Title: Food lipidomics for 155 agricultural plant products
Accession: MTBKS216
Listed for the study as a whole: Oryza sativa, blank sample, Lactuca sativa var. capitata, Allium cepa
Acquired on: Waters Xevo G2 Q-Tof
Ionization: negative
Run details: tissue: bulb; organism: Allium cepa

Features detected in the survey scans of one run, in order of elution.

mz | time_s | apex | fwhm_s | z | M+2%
993.771 | 369 | 3.2e2 | 5 | - | -
106.043 | 369 | 2.5e2 | 1 | - | -
673.486 | 369 | 2.0e2 | 4 | - | -
697.477 | 369 | 5.4e2 | 2 | - | -
955.755 | 370 | 5.5e2 | 4 | - | -
862.681 | 370 | 2.8e2 | 4 | - | -
691.425 | 370 | 4.5e2 | 4 | - | -
219.849 | 370 | 4.0e2 | 5 | - | -
201.957 | 370 | 3.2e2 | 4 | - | -
257.819 | 370 | 2.8e2 | 5 | - | -
871.615 | 371 | 6.3e2 | 2 | - | -
1223.817 | 371 | 4.2e2 | 2 | - | -
674.487 | 371 | 3.5e2 | 3 | - | -
1031.770 | 371 | 2.7e2 | 2 | - | -
1005.756 | 371 | 4.8e2 | 4 | - | -
136.055 | 371 | 1.9e2 | 3 | - | -
858.609 | 371 | 5.6e2 | 4 | - | -
956.740 | 372 | 3.4e2 | 2 | - | -
724.651 | 372 | 3.0e2 | 2 | - | -
869.554 | 372 | 2.9e2 | 2 | - | -
852.639 | 372 | 3.2e2 | 5 | - | -
851.648 | 372 | 6.3e2 | 2 | - | -
695.463 | 372 | 4.0e2 | 2 | - | -
1065.740 | 372 | 3.5e2 | 3 | - | -
615.502 | 372 | 3.1e2 | 2 | - | -
616.530 | 373 | 3.8e2 | 3 | - | -
124.051 | 373 | 2.2e2 | 3 | - | -
106.040 | 373 | 2.9e2 | 5 | - | -
878.655 | 373 | 1.9e2 | 6 | - | -
844.616 | 373 | 2.4e2 | 4 | - | -
767.422 | 373 | 2.0e2 | 6 | - | -
485.279 | 374 | 3.2e2 | 3 | - | -
1038.739 | 374 | 3.1e2 | 3 | - | -
1080.686 | 375 | 5.9e2 | 5 | - | -
187.942 | 375 | 3.0e2 | 4 | - | -
902.659 | 375 | 3.4e2 | 3 | 1 | -
142.886 | 375 | 3.4e2 | 7 | - | -
1100.715 | 375 | 3.0e2 | 3 | 1 | -
1038.714 | 375 | 2.6e2 | 7 | - | -
1081.716 | 376 | 2.1e2 | 9 | - | -
